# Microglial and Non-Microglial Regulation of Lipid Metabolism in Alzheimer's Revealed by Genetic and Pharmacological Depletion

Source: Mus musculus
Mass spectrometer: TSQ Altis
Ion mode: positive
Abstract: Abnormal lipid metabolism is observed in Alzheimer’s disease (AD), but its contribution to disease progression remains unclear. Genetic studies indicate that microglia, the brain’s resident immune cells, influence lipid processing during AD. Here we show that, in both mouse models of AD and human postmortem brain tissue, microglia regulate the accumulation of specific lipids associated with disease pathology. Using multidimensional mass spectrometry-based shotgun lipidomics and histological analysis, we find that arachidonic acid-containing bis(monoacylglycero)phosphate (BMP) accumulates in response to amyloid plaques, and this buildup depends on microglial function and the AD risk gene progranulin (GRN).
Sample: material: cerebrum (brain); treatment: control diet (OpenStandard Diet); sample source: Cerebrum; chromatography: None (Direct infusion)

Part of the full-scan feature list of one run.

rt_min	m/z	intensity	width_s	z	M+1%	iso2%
0.08	609.0	3.1e5	13	-	-	-
0.08	940.2	2.1e5	6	-	-	-
0.10	879.3	3.1e5	11	-	-	-
0.10	630.3	2.8e5	9	-	-	-
0.10	636.8	2.7e5	25	-	-	-
0.12	690.4	4.2e5	13	-	-	-
0.12	883.4	3.6e5	7	-	-	-
0.12	962.3	3.1e5	7	-	-	-
0.13	717.7	4.4e5	7	-	-	-
0.13	614.9	2.5e5	40	-	-	-
0.15	571.2	4.1e5	6	-	-	-
0.15	639.0	2.7e5	9	-	-	-
0.15	825.2	2.7e5	15	-	-	-
0.15	876.0	2.2e5	15	-	-	-
0.15	905.8	2.2e5	48	-	-	-
0.15	907.8	2.2e5	11	-	-	-
0.15	656.4	2.1e5	296	-	-	-
0.17	647.3	4.8e5	9	-	-	-
0.17	603.9	4.4e5	8	-	-	-
0.17	596.6	4.2e5	10	-	-	-
0.17	691.1	3.3e5	7	-	-	-
0.17	640.9	3.2e5	17	-	-	-
0.17	711.9	3.1e5	23	-	-	-
0.17	728.8	2.7e5	9	-	-	-
0.17	882.2	2.3e5	28	-	-	-
0.17	886.9	2.0e5	11	-	-	-
0.17	886.0	1.9e5	10	-	-	-
0.18	599.0	6.2e5	13	-	-	-
0.18	540.9	3.9e5	27	-	-	-
0.18	640.0	3.7e5	8	-	-	-
0.18	593.7	3.3e5	11	-	-	-
0.18	655.0	2.9e5	18	-	-	-
0.18	607.7	2.9e5	6	-	-	-
0.18	896.0	2.1e5	14	-	-	-
0.18	904.0	2.0e5	10	-	-	-
0.20	557.9	5.6e5	10	-	-	-
0.20	661.1	3.6e5	11	-	-	-
0.20	587.3	3.2e5	16	-	-	-
0.20	626.7	2.6e5	10	-	-	-
0.20	615.9	2.5e5	13	-	-	-
0.22	592.9	3.8e5	9	-	-	-
0.22	687.2	2.9e5	15	-	-	-
0.22	610.8	2.8e5	16	-	-	-
0.22	869.5	2.5e5	21	-	-	-
0.22	874.7	2.2e5	19	-	-	-
0.22	539.8	2.1e5	12	-	-	-
0.23	583.6	6.4e5	13	-	-	-
0.23	728.0	2.8e5	17	-	-	-
0.23	645.7	2.7e5	11	-	-	-
0.23	858.9	2.6e5	13	-	-	-
0.23	635.6	2.4e5	25	-	-	-
0.23	892.0	1.9e5	16	-	-	-
0.25	515.0	7.3e5	8	-	-	-
0.25	822.2	3.7e5	10	-	-	-
0.25	821.2	3.1e5	8	-	-	-
0.25	889.5	2.7e5	28	-	-	-
0.25	614.1	2.5e5	7	-	-	-
0.25	597.8	2.5e5	22	-	-	-
0.25	649.1	2.5e5	7	-	-	-
0.25	714.1	2.1e5	8	-	-	-
0.25	891.1	2.0e5	16	-	-	-
0.27	585.1	2.7e5	24	-	-	-
0.27	699.7	2.4e5	12	-	-	-
0.27	534.2	2.4e5	42	-	-	-
0.27	846.4	2.4e5	15	-	-	-
0.27	663.2	2.2e5	11	-	-	-
0.28	575.6	7.2e5	10	-	-	-
0.28	690.7	2.8e5	7	-	-	-
0.28	931.3	2.1e5	6	-	-	-
0.28	569.8	2.1e5	15	-	-	-
0.28	541.9	2.0e5	27	-	-	-
0.30	508.7	6.4e5	5	-	-	-
0.30	605.4	4.2e5	21	-	-	-
0.30	856.1	3.0e5	13	-	-	-
0.30	638.5	2.9e5	5	-	-	-
0.30	599.9	2.6e5	10	-	-	-
0.30	637.7	2.6e5	6	-	-	-
0.30	650.0	2.4e5	13	-	-	-
0.32	632.1	3.2e5	12	-	-	-
0.32	634.8	3.1e5	20	-	-	-
0.32	773.8	2.8e5	7	-	-	-
0.32	582.7	2.6e5	24	-	-	-
0.32	924.9	2.6e5	10	-	-	-
0.32	983.0	2.6e5	53	-	-	-
0.32	968.3	2.0e5	9	-	-	-
0.33	677.8	3.2e5	12	-	-	-
0.33	670.5	3.1e5	285	-	-	-
0.33	666.4	2.8e5	287	-	-	-
0.33	580.4	2.7e5	46	-	-	-
0.35	520.9	3.6e5	13	-	-	-
0.35	554.8	3.2e5	7	-	-	-
0.35	556.9	2.9e5	14	-	-	-
0.35	981.9	2.1e5	13	-	-	-
0.35	567.9	2.0e5	41	-	-	-
0.35	572.1	1.9e5	8	-	-	-
0.37	824.4	5.0e5	10	-	-	-
0.37	604.2	3.7e5	24	-	-	-
0.37	706.5	3.0e5	37	-	-	-
0.37	512.5	2.3e5	8	-	-	-
0.37	564.8	2.3e5	10	-	-	-
0.37	745.0	2.2e5	5	-	-	-
0.38	653.7	5.6e5	9	-	-	-
0.38	886.4	3.1e5	15	-	-	-
0.38	644.5	2.6e5	35	-	-	-
0.38	626.3	2.3e5	24	-	-	-
0.38	586.4	2.0e5	32	-	-	-
0.40	509.2	4.2e5	39	-	-	-
0.40	601.0	4.0e5	21	-	-	-
0.40	567.0	3.6e5	8	-	-	-
0.40	646.5	2.6e5	45	-	-	-
0.40	656.9	1.9e5	13	-	-	-
0.42	631.3	2.8e5	12	-	-	-
0.42	553.0	2.7e5	13	-	-	-
0.42	614.4	2.4e5	16	-	-	-
0.42	506.3	2.1e5	24	-	-	-
0.43	548.2	2.2e5	6	-	-	-
0.45	704.2	5.6e5	8	-	-	-
0.45	528.4	3.6e5	17	-	-	-
0.45	857.7	2.9e5	29	-	-	-
0.45	941.9	2.4e5	34	-	-	-
0.45	894.9	2.4e5	14	-	-	-
0.45	921.9	2.2e5	12	-	-	-
0.45	960.9	2.1e5	20	-	-	-
0.45	570.2	2.0e5	35	-	-	-
0.45	555.2	2.0e5	5	-	-	-
0.45	998.1	2.0e5	9	-	-	-
0.45	954.1	1.9e5	10	-	-	-
0.47	829.6	4.3e5	277	-	-	-
0.47	828.3	3.4e5	16	-	-	-
0.47	897.6	3.4e5	15	-	-	-
0.47	827.4	2.9e5	14	-	-	-
0.47	971.0	2.8e5	280	-	-	-
0.47	944.3	2.5e5	12	1	86	-
0.47	939.2	2.3e5	9	-	-	-
0.47	907.4	2.3e5	9	-	-	-
0.47	969.6	2.3e5	7	-	-	-
0.47	998.9	2.2e5	20	-	-	-
0.48	848.6	6.6e5	282	-	-	-
0.48	532.1	3.5e5	7	-	-	-
0.48	561.3	2.7e5	42	-	-	-
0.48	929.7	2.7e5	285	-	-	-
0.48	908.8	2.4e5	11	-	-	-
0.48	646.3	2.3e5	11	-	-	-
0.48	874.9	2.2e5	7	-	-	-
0.48	880.9	2.0e5	12	-	-	-
0.50	624.2	4.6e5	9	-	-	-
0.50	691.1	3.6e5	18	-	-	-
0.50	645.3	3.2e5	32	-	-	-
0.50	909.4	2.3e5	32	-	-	-
0.50	958.3	2.2e5	12	-	-	-
0.50	997.3	2.1e5	13	-	-	-
0.50	716.7	2.0e5	13	-	-	-
0.52	719.8	3.0e5	9	-	-	-
0.52	603.0	2.9e5	10	-	-	-
0.52	915.5	2.9e5	43	1	84	-
0.52	903.7	2.8e5	286	-	-	-
0.52	668.5	2.8e5	19	-	-	-
0.52	855.0	2.7e5	10	-	-	-
0.52	880.2	2.6e5	23	-	-	-
0.52	909.9	2.6e5	18	-	-	-
0.52	887.2	2.5e5	15	-	-	-
0.52	979.6	2.4e5	7	1	94	-
0.52	930.3	2.4e5	25	-	-	-
0.52	720.7	2.4e5	8	-	-	-
0.52	924.6	2.4e5	279	-	-	-
0.52	985.4	2.3e5	279	-	-	-
0.52	977.3	2.1e5	20	-	-	-
0.52	671.8	2.1e5	10	-	-	-
0.52	520.3	2.0e5	26	-	-	-
0.52	953.5	2.0e5	7	-	-	-
0.52	594.3	1.9e5	19	-	-	-
0.53	528.2	3.8e5	43	-	-	-
0.53	847.6	3.5e5	278	-	-	-
0.53	726.1	2.6e5	6	-	-	-
0.53	665.0	2.3e5	27	-	-	-
0.53	616.5	2.2e5	26	-	-	-
0.53	982.4	2.2e5	277	-	-	-
0.53	992.1	2.1e5	9	-	-	-
0.53	948.0	2.0e5	21	-	-	-
0.55	571.1	3.1e5	15	-	-	-
0.55	873.7	2.6e5	282	-	-	-
0.55	596.9	2.3e5	31	-	-	-
0.55	883.2	2.3e5	5	-	-	-
0.55	605.0	2.3e5	9	-	-	-
0.55	884.0	2.1e5	19	-	-	-
0.55	905.3	2.1e5	12	-	-	-
0.55	965.8	2.0e5	12	-	-	-
0.55	902.3	1.9e5	11	-	-	-
0.55	524.1	1.9e5	36	-	-	-
0.55	546.7	1.9e5	11	-	-	-
0.57	690.1	2.8e5	21	-	-	-
0.57	944.8	2.7e5	13	-	-	-
0.57	891.5	2.5e5	23	-	-	-
0.57	908.9	2.5e5	13	-	-	-
0.57	635.3	2.2e5	28	-	-	-
0.57	894.1	2.2e5	14	-	-	-
0.58	595.1	4.7e5	36	-	-	-
0.58	707.5	3.5e5	278	-	-	-
0.58	593.4	3.2e5	18	-	-	-
0.58	663.1	2.6e5	17	-	-	-
